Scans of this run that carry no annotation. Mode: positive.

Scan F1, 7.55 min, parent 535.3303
193.1036=62.3
211.0620=82.7
251.0542=63.3
322.2643=64.3
423.1924=99.0
475.2992=73.5
476.3066=75.5
479.2612=69.4
497.2793=100.0
533.3322=81.6

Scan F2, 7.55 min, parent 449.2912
136.0813=62.6
155.0706=67.7
176.0701=50.5
280.1694=48.5
301.1492=58.6
337.1490=46.5
368.0408=55.6
374.2099=46.5
393.2340=48.5
447.2910=100.0

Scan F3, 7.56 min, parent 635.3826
131.0841=26.5
187.0765=69.6
205.0857=71.1
211.0976=60.2
223.0970=28.4
233.0793=26.9
251.0928=100.0
325.1692=25.7
463.2310=28.0
575.3574=48.8

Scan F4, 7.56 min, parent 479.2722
154.0784=31.5
190.1227=32.1
201.1283=28.5
215.0129=33.9
243.7803=35.1
251.0520=100.0
252.0513=58.8
307.1082=56.4
364.1765=30.9
435.2635=36.4

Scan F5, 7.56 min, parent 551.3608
167.0723=28.7
179.0706=31.0
185.0823=69.0
225.0771=37.1
433.2415=23.9
437.2172=55.2
439.2213=61.0
489.3348=23.9
549.3403=97.8
551.3571=100.0

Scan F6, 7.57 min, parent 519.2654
153.1903=7.3
234.1083=7.6
268.2104=7.3
306.8958=8.4
320.0529=7.4
479.2593=12.1
480.2730=7.3
517.3702=9.6
517.4644=11.9
519.2598=100.0

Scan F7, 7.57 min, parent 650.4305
200.0865=23.5
238.1407=27.5
260.1072=20.5
284.1486=75.8
396.2721=62.1
456.2944=22.0
478.2823=27.3
590.4037=100.0
591.4044=50.0
648.4139=23.0

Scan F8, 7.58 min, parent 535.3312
108.0851=23.5
177.0909=24.8
193.0443=34.6
211.0615=32.1
251.0535=26.1
279.1534=23.9
307.1109=31.2
441.2199=25.6
497.2712=100.0
532.3428=29.1

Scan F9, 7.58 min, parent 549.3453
133.0649=14.2
151.0765=19.5
161.0604=19.4
167.0703=15.8
179.0691=38.3
185.0810=27.0
225.0769=49.5
437.2130=42.4
489.3260=17.5
549.3384=100.0

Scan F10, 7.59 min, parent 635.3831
205.0856=55.7
215.0690=33.7
223.0937=47.9
233.0818=61.6
251.0914=100.0
269.1022=64.6
575.3541=53.6
632.4317=77.3
633.4321=35.4
635.3741=80.3

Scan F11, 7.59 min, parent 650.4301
183.0582=31.5
284.1493=35.3
285.1472=31.8
396.2750=69.2
568.4179=77.3
590.4034=100.0
591.4084=60.8
647.4433=28.3
648.4309=28.3
650.4272=36.7

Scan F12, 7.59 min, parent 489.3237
126.0797=41.5
265.0685=71.5
282.2418=40.0
313.2846=43.1
319.2307=40.0
349.3868=40.8
360.8784=48.5
363.1747=100.0
377.1946=65.4
489.3228=63.1

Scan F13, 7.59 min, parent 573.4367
124.0521=10.3
248.0905=11.8
251.0916=11.3
461.2947=13.7
463.2255=18.0
465.2435=13.3
487.3245=10.3
488.3030=11.6
571.8330=12.0
573.4300=100.0

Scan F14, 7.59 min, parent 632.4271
187.0760=42.8
205.0872=56.9
223.0959=52.0
233.0832=46.3
251.0917=100.0
269.1005=37.5
325.1678=24.5
347.1501=25.1
575.3584=42.8
632.4288=62.2

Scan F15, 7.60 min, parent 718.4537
165.0633=20.4
242.1600=23.2
249.1062=25.0
260.1654=40.4
270.1510=30.0
295.1126=22.5
497.2771=37.9
622.3264=21.1
716.4249=44.7
718.4456=100.0

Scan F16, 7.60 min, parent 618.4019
165.0557=61.2
237.1118=100.0
250.1480=97.6
333.1149=65.9
505.2854=83.5
549.3174=91.8
549.3497=63.5
550.3328=81.2
557.3859=84.7
618.4037=87.0

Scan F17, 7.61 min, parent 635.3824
159.0831=54.4
205.0860=67.9
215.0722=35.0
233.0820=40.4
251.0927=98.9
269.1012=100.0
575.3553=55.5
576.3560=42.0
632.4320=37.7
633.4165=51.2

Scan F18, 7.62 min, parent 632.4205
159.0813=28.9
161.0598=37.6
187.0778=32.5
205.0867=46.4
244.1357=27.4
251.0910=100.0
269.1014=37.1
460.2677=41.3
572.3942=47.8
575.3564=25.2

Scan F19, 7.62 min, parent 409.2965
85.0737=40.2
135.0015=41.3
140.8990=51.1
151.0767=47.8
159.9437=72.8
196.1077=45.7
212.1363=60.9
240.0903=47.8
297.1585=100.0
325.2690=59.8

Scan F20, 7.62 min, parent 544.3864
151.0781=20.4
161.0600=100.0
174.0766=22.0
179.0735=41.6
189.0518=38.7
207.0638=30.4
225.0754=61.3
226.0799=19.9
370.2592=19.6
489.2993=35.1

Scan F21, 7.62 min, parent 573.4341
131.1650=25.0
161.0596=25.0
227.1927=26.5
240.9546=24.5
251.1093=27.1
346.1248=26.5
487.3486=26.0
488.3008=23.5
506.7185=24.0
573.4305=100.0

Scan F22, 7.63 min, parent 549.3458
133.0642=37.2
161.0611=68.0
167.0707=37.6
179.0715=77.6
183.0662=28.4
207.0663=51.9
225.0766=100.0
377.1934=30.3
489.3194=59.3
549.3411=64.4

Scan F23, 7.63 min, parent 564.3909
258.1335=80.2
259.1330=41.3
370.2613=71.4
371.2568=40.3
392.2409=66.2
482.3830=46.8
504.3592=100.0
505.3711=48.5
525.3099=76.5
564.3864=81.6

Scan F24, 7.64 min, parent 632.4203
205.0881=84.5
233.0807=54.6
244.1312=37.2
251.0924=69.4
460.2618=66.1
520.2961=47.7
572.3927=67.4
575.3600=39.8
630.3936=34.5
632.4171=100.0

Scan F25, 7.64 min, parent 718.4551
88.0810=41.3
235.0870=57.4
261.1473=47.7
296.1245=51.0
334.1716=56.2
497.2762=100.0
498.2907=41.3
551.3438=55.5
658.4397=68.4
659.4265=47.1

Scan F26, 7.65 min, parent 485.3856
146.0458=8.1
154.9914=6.9
164.0908=8.4
233.1593=6.8
266.1675=7.2
302.1864=6.6
391.1885=6.6
460.1368=7.4
482.3687=6.8
485.3802=100.0

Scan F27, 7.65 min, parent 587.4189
122.0916=20.4
130.1550=20.4
193.1341=18.9
258.1374=37.8
284.8126=19.6
431.8119=18.9
531.3637=20.7
584.3953=28.4
584.8958=23.6
587.4113=100.0

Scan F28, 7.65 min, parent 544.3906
133.0652=56.2
139.0788=40.9
156.0660=45.2
179.0669=51.9
183.0662=42.9
185.0791=84.8
207.0650=62.4
258.1335=54.8
370.2546=51.9
434.2495=100.0

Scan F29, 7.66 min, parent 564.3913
169.0818=28.5
174.0793=29.5
258.1353=100.0
259.1406=39.2
350.2024=32.4
370.2635=86.5
371.2721=42.7
392.2395=81.5
482.3864=27.0
504.3690=95.0

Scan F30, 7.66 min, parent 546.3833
161.0615=50.7
183.0646=36.9
207.0662=100.0
225.0761=95.2
432.2376=38.6
434.2484=57.4
489.3223=42.6
490.3116=36.6
543.3879=58.5
544.3751=62.3

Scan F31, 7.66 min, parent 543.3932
156.0676=21.2
167.0685=27.2
179.0670=16.5
225.0782=19.9
258.1318=21.5
331.2418=18.1
432.2350=52.9
434.2438=19.9
434.2693=22.0
543.3853=100.0

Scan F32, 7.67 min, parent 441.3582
71.0770=12.2
109.0636=23.7
110.0723=13.1
125.0606=13.8
142.9428=10.5
181.0489=23.4
186.1399=11.9
198.1308=13.8
403.2586=15.0
441.3534=100.0

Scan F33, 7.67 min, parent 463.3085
209.0057=8.4
268.2169=8.4
351.1765=44.4
352.1833=25.7
407.2438=9.9
418.3285=8.9
433.4925=8.1
461.3330=8.4
461.3877=12.8
463.3031=100.0

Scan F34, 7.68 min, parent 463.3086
101.0304=11.1
229.1920=9.5
239.0510=11.9
277.1084=14.4
351.1783=100.0
352.1803=37.2
407.2400=10.9
425.2854=12.5
460.3342=10.6
461.3371=11.1

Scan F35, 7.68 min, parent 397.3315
119.0604=32.3
175.0153=23.7
187.1432=24.2
209.1121=28.0
225.0319=23.1
298.8258=23.1
307.0562=21.5
382.1713=24.2
395.1718=24.2
397.3324=100.0

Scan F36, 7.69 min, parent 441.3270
109.0664=46.4
135.0403=32.4
149.9559=19.5
153.0546=76.2
154.0549=21.2
181.0502=100.0
184.8821=19.2
207.1768=18.9
284.3289=20.5
331.3018=19.5

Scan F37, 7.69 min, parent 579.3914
160.9900=22.7
353.1218=20.8
466.2507=23.1
467.2683=43.6
468.2573=24.6
518.3893=20.8
539.3317=27.7
577.3727=97.7
577.4537=20.8
579.3876=100.0

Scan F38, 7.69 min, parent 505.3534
121.1017=50.5
162.1309=50.5
257.3001=56.0
389.3718=49.4
391.2227=75.8
393.2227=100.0
394.2249=70.3
394.2335=49.4
503.3250=83.5
503.3954=49.4

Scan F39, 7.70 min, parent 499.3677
133.0660=44.0
177.0909=35.1
179.0776=38.8
193.0510=35.1
195.1020=35.1
226.8628=35.8
369.1871=37.3
437.8043=38.8
459.3264=100.0
497.3816=48.5

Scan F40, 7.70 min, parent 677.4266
233.0865=42.5
261.0778=46.4
436.2676=26.2
495.2667=27.1
505.2845=35.2
565.2682=38.2
577.3820=28.3
617.3859=44.2
675.4703=39.9
677.4200=100.0

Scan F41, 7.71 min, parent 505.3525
119.1233=12.2
227.1657=10.6
279.0878=14.3
280.1061=11.2
281.1023=12.9
336.1962=10.0
391.2089=23.1
393.2245=27.4
503.3369=32.9
505.3471=100.0

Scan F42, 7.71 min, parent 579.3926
94.9124=24.2
131.0853=22.7
247.7836=19.3
393.2024=19.3
447.2411=24.2
465.2444=49.8
467.2831=23.4
539.3272=24.5
577.3687=100.0
579.3842=75.1

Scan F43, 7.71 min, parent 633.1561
172.0866=30.3
225.0483=36.3
248.1304=30.3
266.1429=34.6
283.0551=30.3
293.1706=52.1
572.3945=59.8
630.4012=28.2
631.3984=98.3
633.1544=100.0

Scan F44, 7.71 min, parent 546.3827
46.9082=41.5
165.0534=100.0
183.0663=46.5
224.1252=36.5
225.0733=37.1
434.2515=57.3
437.2151=53.4
489.3143=47.2
543.3923=37.1
544.3697=51.6

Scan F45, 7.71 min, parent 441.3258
90.0135=38.4
95.0850=39.8
109.0681=39.8
110.0702=55.1
122.0651=44.2
141.0573=68.8
174.1029=39.1
181.0504=100.0
225.1394=60.2
398.2702=41.3

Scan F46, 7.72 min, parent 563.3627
122.1030=21.4
123.0942=25.5
151.0830=29.7
169.0870=30.0
179.0691=28.3
197.0799=75.9
391.2092=48.6
503.3315=66.9
505.3643=27.2
563.3630=100.0

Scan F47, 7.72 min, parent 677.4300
279.0862=24.6
298.1003=12.3
505.2783=43.5
565.3000=16.4
566.3058=17.3
595.4210=13.6
617.4036=36.5
619.4109=12.7
674.4706=19.3
677.4245=100.0

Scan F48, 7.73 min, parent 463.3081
119.0776=34.7
164.9252=30.0
198.1053=30.0
207.0362=34.1
286.2111=29.4
295.1110=28.2
351.1791=45.9
352.1955=32.3
407.2245=28.8
463.3042=100.0

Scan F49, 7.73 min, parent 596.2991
224.1488=5.4
283.2792=6.2
312.3236=4.8
336.0385=4.9
497.2751=5.8
557.4514=4.9
593.3193=6.6
593.3896=5.2
594.3847=6.4
596.2919=100.0

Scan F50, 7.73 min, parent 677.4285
279.0882=18.2
393.1443=23.0
449.2229=22.8
505.2738=39.4
506.2775=17.8
562.3370=26.2
565.2926=40.4
617.3984=34.7
674.4622=25.3
677.4238=100.0

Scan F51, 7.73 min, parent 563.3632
197.0802=26.3
199.0963=25.4
226.9405=17.3
391.2244=29.0
451.2293=32.5
503.3266=20.9
523.3927=21.2
561.3490=17.0
561.8584=22.1
563.3700=100.0

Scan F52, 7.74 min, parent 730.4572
260.1682=31.5
300.1588=42.6
306.1714=39.7
318.1686=37.8
346.1671=69.1
670.4243=54.6
671.4313=29.8
672.4474=27.4
728.4921=82.5
730.4484=100.0

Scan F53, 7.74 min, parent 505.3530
106.8985=68.1
155.0655=71.0
186.0447=66.6
260.1490=68.1
364.1757=68.1
375.2266=73.9
391.2046=94.2
426.3281=71.0
434.7152=79.7
503.3376=100.0

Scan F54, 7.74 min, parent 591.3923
100.0245=20.5
147.1492=20.2
177.0987=19.9
185.0984=21.2
267.1355=21.2
461.2439=31.9
478.2712=24.4
479.2621=64.5
589.3873=25.1
591.3874=100.0

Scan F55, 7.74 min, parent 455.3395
193.0785=21.1
205.0279=24.1
225.0406=23.6
277.7723=22.6
279.0276=26.1
322.2854=22.6
410.1738=22.6
435.3379=21.6
442.7065=25.1
455.3329=100.0

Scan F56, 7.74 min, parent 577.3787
116.0215=28.7
292.1236=22.7
365.2546=22.0
464.2639=27.3
465.2386=50.0
537.3101=100.0
538.2982=47.6
544.2725=24.1
575.3799=28.7
577.3733=41.3

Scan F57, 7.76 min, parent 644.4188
177.0908=19.9
234.1471=34.1
280.1555=40.6
292.1501=21.6
302.1343=23.6
320.1513=50.7
472.2641=26.7
474.2784=23.3
584.3893=30.4
644.4141=100.0

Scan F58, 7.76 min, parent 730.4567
254.1528=33.2
260.1581=32.5
300.1598=75.3
498.2777=33.9
500.3001=60.4
560.3206=36.8
614.3450=38.9
670.4218=33.9
728.4919=51.8
730.4545=100.0

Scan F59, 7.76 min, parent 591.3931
164.0777=45.1
193.1144=42.5
205.0908=49.5
211.1574=51.3
253.1441=44.2
367.1358=61.9
479.2541=64.6
543.3319=50.4
588.4117=100.0
589.4018=85.8

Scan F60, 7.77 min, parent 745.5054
250.1480=53.8
277.1579=74.9
295.1632=51.0
379.2219=41.5
491.3351=39.5
593.3823=39.5
663.4904=55.8
685.4691=100.0
730.4683=38.8
745.5032=86.4

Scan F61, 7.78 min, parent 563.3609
121.0648=26.8
151.0762=60.6
179.0705=100.0
197.0805=92.8
391.2143=32.1
451.2278=25.4
503.3379=37.4
560.3829=28.9
561.3948=23.9
563.3598=81.0

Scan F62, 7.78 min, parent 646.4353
207.1389=31.5
234.1489=24.4
280.1528=23.3
320.1460=28.0
472.2665=31.1
584.3950=45.2
586.4018=30.6
589.3753=22.5
644.4149=69.4
646.4280=100.0

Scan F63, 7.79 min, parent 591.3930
182.9576=10.8
320.8688=10.6
366.1493=11.2
388.2375=11.2
479.2568=16.7
480.2659=10.8
481.2766=15.9
559.1213=14.8
589.4080=28.5
591.3842=100.0

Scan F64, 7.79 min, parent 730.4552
159.0413=35.8
260.1665=100.0
321.3289=43.4
346.2061=38.4
500.2991=37.7
560.3785=46.5
672.4512=39.6
727.4598=43.4
728.4941=57.2
730.4568=78.0

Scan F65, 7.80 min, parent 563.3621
133.0660=45.3
151.0762=64.8
179.0712=100.0
197.0802=78.3
391.2068=32.1
448.2668=32.4
503.3323=33.8
560.3917=50.9
561.3895=40.0
563.3575=79.5

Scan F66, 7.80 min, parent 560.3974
179.0703=56.1
181.1227=21.6
197.0823=34.9
239.0904=20.7
391.2069=30.1
446.2498=43.3
447.2571=21.0
448.2670=37.3
558.3758=83.8
560.3917=100.0

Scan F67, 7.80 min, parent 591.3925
184.8874=13.7
349.1246=23.0
367.1278=20.9
405.1913=17.1
461.2527=14.5
462.2572=17.1
479.2603=100.0
480.2653=35.1
481.2694=30.3
517.4778=13.3

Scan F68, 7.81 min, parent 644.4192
234.1490=100.0
274.1486=85.6
280.1499=65.9
472.2657=63.8
477.3163=63.8
479.3169=50.2
532.2814=49.4
534.2858=56.0
584.3878=80.7
586.4055=55.2

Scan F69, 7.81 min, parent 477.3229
153.0557=100.0
171.0655=22.7
193.0495=18.8
251.0476=16.1
365.1927=68.7
366.1944=13.3
429.2758=10.2
475.2556=13.0
475.3386=16.2
477.3174=86.0

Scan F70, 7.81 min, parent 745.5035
249.1605=40.6
260.1295=26.5
278.1404=40.3
295.1637=52.7
379.2305=34.6
663.4893=30.4
685.4739=100.0
686.4850=29.3
687.4843=33.5
745.4929=74.1

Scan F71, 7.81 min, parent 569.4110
133.0665=30.3
135.0812=32.8
151.0725=32.4
161.0587=51.0
163.0762=40.7
181.0482=35.3
182.0523=35.7
207.0657=100.0
208.0705=28.2
235.0559=39.4

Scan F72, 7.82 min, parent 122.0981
92.0491=75.5
92.0625=36.7
106.0665=52.2
107.0723=100.0
108.0686=50.0
122.0994=61.1

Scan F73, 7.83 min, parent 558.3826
181.1229=12.7
190.1240=20.7
234.1081=14.4
236.1285=26.0
334.1271=23.5
446.2527=90.7
447.2472=18.6
448.2647=24.7
500.3699=25.5
558.3755=100.0

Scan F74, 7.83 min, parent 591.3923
188.1463=5.6
461.2514=17.5
479.2643=52.2
480.2647=15.1
481.2513=7.3
535.3266=7.3
589.3616=5.5
589.4474=5.6
589.4861=5.6
591.3843=100.0

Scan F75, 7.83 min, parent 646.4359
205.0860=21.6
216.1406=28.6
223.0984=71.5
262.1425=25.9
280.1544=29.3
414.2599=20.0
474.2824=22.4
586.4048=37.3
644.4108=22.6
646.4265=100.0

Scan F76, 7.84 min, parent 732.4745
214.1570=68.4
260.1691=100.0
270.1479=54.4
306.1700=70.8
346.1634=56.7
500.3051=57.9
560.3099=62.6
672.4391=93.0
673.4463=74.9
730.4568=74.9

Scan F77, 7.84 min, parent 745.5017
177.0881=42.5
231.1478=72.6
295.1588=63.7
379.2357=37.4
663.4874=100.0
664.4825=69.8
685.4609=78.8
685.4676=66.5
686.4814=58.7
743.4753=53.6

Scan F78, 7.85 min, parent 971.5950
857.4432=13.7
858.4479=18.6
859.4547=17.8
869.5086=15.1
896.5002=15.0
897.5107=100.0
898.5136=59.1
899.5182=26.0
900.5240=11.3
915.5135=11.5

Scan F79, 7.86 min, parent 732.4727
244.1718=19.8
260.1604=20.0
261.1538=17.6
288.1590=28.5
306.1680=19.4
560.3273=20.7
612.4274=20.2
672.4457=17.2
673.4291=18.9
732.4671=100.0

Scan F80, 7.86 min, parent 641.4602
188.1476=21.2
232.1261=22.0
298.1754=22.4
317.1841=31.5
357.1790=22.0
360.1474=20.5
472.2678=55.7
477.3184=100.0
478.3210=43.6
584.3869=27.7

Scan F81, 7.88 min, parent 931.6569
153.0557=11.9
171.0658=8.5
365.1936=6.4
417.2951=3.8
477.3194=100.0
478.3224=30.2
479.3266=5.0

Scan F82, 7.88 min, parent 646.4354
189.1255=19.1
207.1405=18.7
216.1381=26.9
262.1443=46.2
280.1548=40.3
298.1669=19.3
474.2827=31.6
584.3912=19.8
586.4068=63.1
646.4260=100.0

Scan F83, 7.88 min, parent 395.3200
84.0122=26.0
97.0709=29.7
98.0676=32.1
125.0592=75.8
135.0446=52.1
153.0538=100.0
154.0659=30.3
171.0607=36.4
212.2057=30.9
252.1572=25.5

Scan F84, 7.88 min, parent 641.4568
260.1237=17.4
280.1484=20.3
293.1702=26.2
305.1764=20.3
317.1890=33.7
335.1948=27.3
417.2946=20.0
469.3078=18.1
477.3170=100.0
478.3163=32.2

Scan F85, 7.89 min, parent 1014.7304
153.0526=7.0
254.1398=8.9
477.3152=9.9
500.3776=15.6
558.3806=8.6
559.3800=6.7
560.3932=100.0
561.3906=25.4
562.3868=6.4
564.3621=7.5

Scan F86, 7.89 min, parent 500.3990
149.0214=83.0
153.0621=86.8
154.0536=88.7
161.1339=100.0
199.1488=88.7
203.1344=83.0
254.8889=98.1
267.0641=86.8
347.1731=100.0
410.2223=88.7

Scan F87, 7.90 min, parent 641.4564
205.1717=17.1
262.1431=13.8
293.1687=15.1
317.1877=14.5
365.1925=16.8
388.2368=15.6
477.3166=100.0
478.3235=43.3
639.4283=17.3
641.4474=30.0

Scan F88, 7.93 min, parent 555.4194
145.1067=18.1
160.9722=16.8
234.1118=31.4
279.1601=32.2
290.0486=41.8
386.2276=17.1
391.2814=100.0
392.2867=42.8
443.2855=22.9
498.3506=31.2

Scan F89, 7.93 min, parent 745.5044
254.1518=31.2
277.1544=35.7
300.1576=32.8
318.1664=43.4
379.2187=48.9
407.2887=37.6
663.4793=36.6
685.4716=48.6
686.4722=44.1
745.4984=100.0

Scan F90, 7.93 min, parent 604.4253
379.1346=49.3
474.3342=52.2
491.3265=47.8
494.3058=55.8
502.3540=100.0
503.3300=58.7
503.3552=54.3
504.3359=45.7
601.4494=47.8
604.4246=81.9

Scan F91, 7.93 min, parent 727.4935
168.0300=47.0
275.1186=42.5
288.1811=66.8
343.1950=60.8
361.2168=74.6
388.2421=69.0
413.2658=87.8
478.3269=54.7
685.4407=100.0
727.4859=90.6

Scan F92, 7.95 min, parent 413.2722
132.0645=9.3
171.0064=19.8
189.0168=62.0
190.0172=9.5
198.1320=9.0
235.9480=10.2
300.2172=10.4
301.1430=100.0
302.1403=16.7
319.0424=10.8

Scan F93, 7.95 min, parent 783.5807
281.1724=3.8
301.1415=14.6
302.1392=4.5
391.2807=10.2
393.2977=100.0
394.3014=25.4
395.3022=4.7
413.2665=60.9
414.2699=17.3
415.2716=4.6

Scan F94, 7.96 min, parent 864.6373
149.0224=19.6
360.2130=16.1
362.2297=17.2
393.2943=13.5
413.2615=13.5
472.3390=25.0
474.3552=90.1
475.3519=44.2
477.3187=100.0
478.3177=31.1

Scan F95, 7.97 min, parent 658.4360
228.1394=21.9
246.1482=24.3
274.1446=27.2
292.1548=37.0
426.2581=12.8
486.2789=19.6
546.3004=14.8
598.4092=33.5
599.4080=14.4
658.4286=100.0

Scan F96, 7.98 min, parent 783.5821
189.0163=4.0
279.1549=4.7
301.1414=20.1
391.2827=59.8
392.2853=20.2
393.2951=19.5
394.2976=5.9
413.2659=100.0
414.2706=36.9
415.2768=4.2

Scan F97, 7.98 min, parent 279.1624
94.0632=51.9
129.9893=55.7
149.0224=100.0
170.8124=42.5
176.0676=39.6
179.0857=42.5
207.0767=40.6
219.1005=53.8
262.1467=47.2
277.1695=49.0

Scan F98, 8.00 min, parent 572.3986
175.1122=18.4
202.1236=38.8
220.1332=17.9
248.1300=57.4
266.1395=35.5
288.1206=16.5
400.2470=24.6
460.2667=42.5
512.3722=31.4
572.3906=100.0

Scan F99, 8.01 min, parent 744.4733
254.1476=53.8
300.1641=46.2
379.2279=48.5
391.2715=34.3
574.3373=30.4
684.4411=34.6
685.4760=100.0
686.4778=33.0
742.4830=31.0
744.4628=70.0

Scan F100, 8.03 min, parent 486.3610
202.1176=7.0
244.0979=7.7
262.1041=12.4
263.1107=7.6
374.2311=77.3
375.2334=41.2
376.2364=5.3
483.2940=8.2
484.3054=7.8
486.3546=100.0

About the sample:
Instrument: maXis
This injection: dose: 10 µM; run type: standard; extract: methanol
Title: NIH Pharmacologically Active Library
